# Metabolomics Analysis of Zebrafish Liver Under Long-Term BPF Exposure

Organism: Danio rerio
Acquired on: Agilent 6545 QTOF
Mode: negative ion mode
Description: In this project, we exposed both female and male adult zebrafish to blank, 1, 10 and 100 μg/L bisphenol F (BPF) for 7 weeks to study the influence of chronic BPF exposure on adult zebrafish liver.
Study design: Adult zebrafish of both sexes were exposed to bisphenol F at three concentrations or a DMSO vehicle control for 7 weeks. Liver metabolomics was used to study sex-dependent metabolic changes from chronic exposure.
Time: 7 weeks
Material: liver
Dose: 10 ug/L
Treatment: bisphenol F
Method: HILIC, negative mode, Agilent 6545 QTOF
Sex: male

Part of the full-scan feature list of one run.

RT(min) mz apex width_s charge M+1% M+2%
7.09 232.9 5.7e2 28 - - -
7.09 175.0 4.2e2 27 - - -
7.09 560.9 3.2e2 18 - - -
7.12 117.0 1.4e3 8 - - -
7.12 193.0 4.4e2 12 - - -
7.14 171.0 1.1e3 8 - - -
7.18 147.0 1.4e3 11 - - -
7.18 323.0 7.8e2 9 - - -
7.22 558.1 5.1e2 8 - - -
7.23 145.0 3.1e3 10 - - -
7.23 143.1 3.1e2 25 - - -
7.25 101.0 8.9e2 9 - - -
7.30 91.0 1.8e3 10 - - -
7.33 606.1 1.5e3 8 - - -
7.37 210.0 4.6e2 6 - - -
7.38 347.0 2.8e3 8 1 13 -
7.40 121.0 3.4e2 19 - - -
7.43 503.2 2.3e3 19 1 22 -
7.43 426.0 1.7e3 12 - - -
7.43 341.1 1.4e3 18 - - -
7.45 81.0 3.2e2 15 - - -
7.50 601.1 4.5e2 4 - - -
7.52 333.1 7.5e2 7 - - -
7.52 157.1 3.0e2 21 - - -
7.55 252.9 3.7e2 20 - - -
7.57 175.0 5.9e2 23 - - -
7.58 97.0 2.9e3 21 - - -
7.58 89.0 4.3e2 7 - - -
7.60 143.1 3.1e2 8 - - -
7.62 133.0 4.8e4 12 1 3 2
7.62 91.0 1.7e3 13 - - -
7.62 71.0 4.5e2 14 - - -
7.62 194.9 4.2e2 11 - - -
7.63 115.0 2.3e3 16 - - -
7.63 153.0 1.1e3 10 - - -
7.63 207.0 8.8e2 8 - - -
7.65 89.0 4.4e2 10 - - -
7.67 79.0 1.0e3 22 - - -
7.70 259.0 8.9e2 14 - - -
7.72 91.0 1.7e3 11 - - -
7.72 237.0 5.3e2 23 - - -
7.82 289.0 6.5e2 8 - - -
7.83 565.0 1.7e3 8 - - -
7.86 91.0 1.6e3 6 - - -
7.90 665.2 1.8e3 16 1 32 -
7.95 169.0 4.3e3 8 - - -
7.96 362.1 5.3e2 8 - - -
7.96 115.1 3.7e2 40 - - -
7.98 173.0 1.7e3 15 - - -
7.98 154.9 4.0e2 13 - - -
8.00 91.0 1.8e3 8 - - -
8.01 96.0 3.6e2 29 - - -
8.01 293.2 3.4e2 28 - - -
8.03 116.9 1.3e3 66 - - -
8.05 194.9 1.8e3 31 1 22 -
8.05 149.0 6.7e2 12 - - -
8.06 163.0 1.2e3 28 - - -
8.06 272.9 3.3e2 13 - - -
8.08 259.0 1.9e3 8 - - -
8.08 506.0 8.7e2 22 - - -
8.08 185.0 5.9e2 8 - - -
8.11 357.0 6.2e2 7 - - -
8.11 348.9 3.5e2 9 - - -
8.13 270.9 2.0e3 18 - - -
8.13 272.9 3.2e2 8 - - -
8.13 81.0 2.9e2 6 - - -
8.15 139.0 7.0e2 9 - - -
8.16 252.9 1.3e3 16 - - -
8.18 91.0 1.6e3 4 - - -
8.18 196.9 1.0e3 5 - - -
8.20 143.9 3.9e2 21 - - -
8.20 98.0 3.2e2 8 - - -
8.21 174.9 2.6e3 15 - - -
8.23 80.0 8.8e2 13 - - -
8.23 216.9 4.3e2 13 - - -
8.23 157.1 3.3e2 19 - - -
8.25 97.0 4.3e4 15 - - -
8.25 194.9 2.2e4 9 1 2 7
8.26 99.0 1.4e3 15 - - -
8.30 91.0 1.7e3 7 - - -
8.30 264.9 1.6e3 5 - - -
8.33 167.0 2.0e3 7 - - -
8.33 79.0 8.9e2 9 - - -
8.33 245.0 4.8e2 4 - - -
8.33 121.0 3.7e2 9 - - -
8.35 89.0 3.6e3 11 - - -
8.41 272.9 3.7e2 10 - - -
8.41 232.9 3.7e2 7 - - -
8.41 293.2 3.7e2 13 - - -
8.43 173.0 2.3e3 16 - - -
8.43 155.0 5.4e2 21 - - -
8.45 97.0 4.5e2 27 - - -
8.45 175.0 3.6e2 20 - - -
8.48 84.0 5.0e3 504 - - -
8.48 189.0 1.1e3 10 - - -
8.49 119.0 1.8e3 47 - - -
8.61 166.1 3.3e2 19 - - -
8.61 611.1 3.0e2 6 - - -
8.66 96.0 4.0e2 41 - - -
8.68 115.1 4.5e2 247 - - -
8.76 188.9 4.0e2 12 - - -
8.79 294.9 3.0e2 11 - - -
8.84 91.0 1.8e3 26 - - -
8.88 101.0 5.1e3 15 - - -
8.93 220.9 3.5e2 5 - - -
8.94 73.0 2.7e3 11 - - -
8.94 91.0 1.7e3 10 - - -
8.96 117.0 7.5e3 11 - - -
8.96 182.9 8.9e2 13 - - -
8.96 198.9 5.3e2 4 - - -
8.98 161.0 2.5e3 12 - - -
8.99 138.9 8.5e2 13 - - -
8.99 579.0 3.2e2 6 - - -
9.03 204.9 3.6e2 16 - - -
9.04 85.0 3.1e2 9 - - -
9.06 101.0 9.1e3 18 - - -
9.06 167.0 8.3e2 15 - - -
9.08 145.0 1.9e3 33 - - -
9.09 123.0 1.3e3 13 - - -
9.12 91.0 1.6e3 13 - - -
9.14 188.9 3.8e2 55 - - -
9.16 143.1 3.2e2 94 - - -
9.24 145.1 4.9e2 10 - - -
9.31 294.9 3.1e2 10 - - -
9.34 91.0 1.7e3 15 - - -
9.34 173.1 3.6e2 7 - - -
9.36 157.1 2.9e2 22 - - -
9.41 116.9 7.0e2 69 - - -
9.47 97.0 4.0e2 15 - - -
9.62 194.9 7.7e2 92 - - -
9.67 91.0 1.6e3 24 - - -
9.87 97.0 3.2e2 32 - - -
9.92 96.0 4.6e2 128 - - -
9.95 154.9 4.5e2 110 - - -
10.05 173.0 2.0e3 103 - - -
10.09 143.1 3.1e2 23 - - -
10.10 238.9 4.2e2 6 - - -
10.24 97.0 3.5e2 28 - - -
10.80 143.1 3.1e2 17 - - -
10.93 97.0 2.9e2 7 - - -
11.16 77.0 4.9e2 380 - - -
11.21 293.2 3.3e2 91 - - -
11.40 293.2 3.0e2 4 - - -
11.41 133.0 3.4e2 18 - - -
11.48 96.0 4.0e2 17 - - -
11.60 97.0 3.4e2 22 - - -
11.64 293.2 3.5e2 71 - - -
11.93 133.0 3.7e2 31 - - -
11.98 96.0 4.0e2 32 - - -
12.03 89.0 4.0e2 39 - - -
12.04 116.9 3.2e2 6 - - -
12.28 133.0 3.0e2 9 - - -
12.32 96.0 3.9e2 61 - - -
12.49 107.9 3.2e2 6 - - -
12.57 115.1 3.9e2 28 - - -
12.72 143.1 3.2e2 15 - - -
13.00 89.0 3.3e2 40 - - -
13.02 234.9 3.0e2 14 - - -
13.05 115.1 3.4e2 13 - - -
13.47 89.0 3.9e2 6 - - -
13.73 89.0 3.1e2 11 - - -
13.85 191.0 1.3e3 198 - - -
13.92 97.0 1.5e3 96 - - -
13.93 234.9 4.0e2 101 - - -
13.95 175.0 5.9e3 249 - - -
14.00 156.9 9.6e2 110 - - -
14.21 89.0 3.0e2 6 - - -
14.21 115.1 2.9e2 12 - - -
14.51 115.1 3.3e2 25 - - -
14.65 283.3 3.8e2 69 - - -
14.68 293.2 3.0e2 32 - - -
14.93 77.0 3.9e2 11 - - -
15.04 115.1 3.5e2 26 - - -
15.36 283.3 3.0e2 32 - - -
15.96 293.2 3.9e2 33 - - -
15.99 96.0 4.1e2 14 - - -
16.01 337.9 3.0e3 5 - - -
16.01 91.0 2.0e3 368 - - -
16.01 105.9 5.8e2 85 - - -
16.01 283.3 5.4e2 4 - - -
16.02 249.0 4.8e4 5 - - -
16.07 119.0 3.7e4 12 - - -
16.07 966.0 6.2e3 10 1 15 -
16.16 183.0 3.4e2 13 - - -
16.17 491.0 3.0e2 18 - - -
16.22 325.0 3.6e2 19 - - -
16.26 246.0 3.0e2 13 - - -
16.46 85.0 3.4e2 11 - - -
16.51 183.0 3.7e2 36 - - -
16.54 103.0 4.2e2 34 - - -
16.64 246.0 3.2e2 31 - - -
16.76 95.0 4.1e2 7 - - -
16.77 196.0 3.1e2 17 - - -
16.79 119.0 1.3e4 6 - - -
16.86 119.0 1.3e4 17 - - -
16.99 246.0 3.1e2 19 - - -
17.04 325.0 3.4e2 9 - - -
17.07 491.0 3.1e2 80 - - -
17.17 119.0 1.4e4 10 - - -
17.34 119.0 1.3e4 18 - - -
17.42 246.0 3.4e2 24 - - -
17.42 325.0 3.2e2 19 - - -
17.47 265.0 3.1e2 8 - - -
17.49 95.0 3.0e2 13 - - -
17.51 85.0 3.4e2 22 - - -
17.62 196.0 3.5e2 59 - - -
17.64 119.0 1.3e4 10 - - -
17.77 95.0 3.5e2 21 - - -
17.77 265.0 3.0e2 19 - - -
18.02 325.0 3.2e2 9 - - -
18.09 119.0 1.3e4 9 - - -
18.19 119.0 1.3e4 6 - - -
18.21 491.0 3.8e2 40 - - -
18.32 119.0 1.3e4 10 - - -
18.47 119.0 1.2e4 7 - - -
18.47 281.0 3.8e2 204 - - -
18.47 325.0 2.9e2 28 - - -
18.57 119.0 1.3e4 7 - - -
18.67 119.0 1.2e4 5 - - -
18.74 246.0 3.2e2 76 - - -
18.76 119.0 1.2e4 7 - - -
18.79 325.0 3.6e2 50 - - -
18.91 183.0 2.9e2 31 - - -
18.94 119.0 1.2e4 12 - - -
19.13 85.0 4.0e2 83 - - -
19.18 119.0 1.3e4 18 - - -
19.18 491.0 3.3e2 12 - - -
19.31 491.0 3.0e2 6 - - -
19.38 95.0 3.0e2 41 - - -
19.59 119.0 1.3e4 17 - - -
19.73 325.0 3.1e2 16 - - -
19.84 183.0 3.0e2 11 - - -
19.89 119.0 1.2e4 19 - - -
19.96 491.0 2.9e2 25 - - -
20.13 119.0 1.2e4 4 - - -
20.23 119.0 1.2e4 5 - - -
20.23 183.0 3.0e2 26 - - -
20.29 129.0 3.4e2 8 - - -
20.33 325.0 3.8e2 25 - - -
20.34 95.0 3.4e2 39 - - -
20.43 85.0 3.6e2 80 - - -
20.53 246.0 3.4e2 40 - - -
20.86 103.0 5.2e2 378 - - -
20.96 196.0 3.2e2 63 - - -
21.03 491.0 3.3e2 67 - - -
21.11 119.0 1.3e4 11 - - -
21.28 119.0 1.2e4 6 - - -
21.28 95.0 3.0e2 21 - - -
21.33 495.0 3.1e2 8 - - -
21.38 129.0 3.0e2 19 - - -
21.39 119.0 1.2e4 8 - - -
21.49 325.0 2.9e2 17 - - -
21.53 119.0 1.3e4 12 - - -
21.74 119.0 1.2e4 12 - - -
21.76 246.0 3.7e2 46 - - -
21.88 85.0 3.2e2 12 - - -
22.01 196.0 3.6e2 23 - - -
22.06 325.0 3.3e2 30 - - -
22.08 119.0 1.3e4 16 - - -
22.11 246.0 3.2e2 36 - - -
22.18 119.0 1.3e4 9 - - -
22.33 119.0 1.2e4 19 - - -
22.35 196.0 3.0e2 9 - - -
22.43 495.0 3.2e2 7 - - -
22.58 129.0 2.9e2 14 - - -
22.60 196.0 3.0e2 10 - - -
22.66 95.0 3.6e2 10 - - -
22.75 119.0 1.2e4 15 - - -
22.88 196.0 3.4e2 20 - - -
22.88 129.0 3.1e2 6 - - -
23.03 119.0 1.2e4 8 - - -
23.05 491.0 3.1e2 34 - - -
23.21 246.0 3.7e2 12 - - -
23.25 119.0 1.2e4 12 - - -
23.33 196.0 3.5e2 14 - - -
23.40 119.0 1.2e4 9 - - -
23.43 183.0 3.0e2 21 - - -
23.55 85.0 3.8e2 80 - - -
23.80 119.0 1.2e4 15 - - -
23.81 265.0 3.0e2 12 - - -
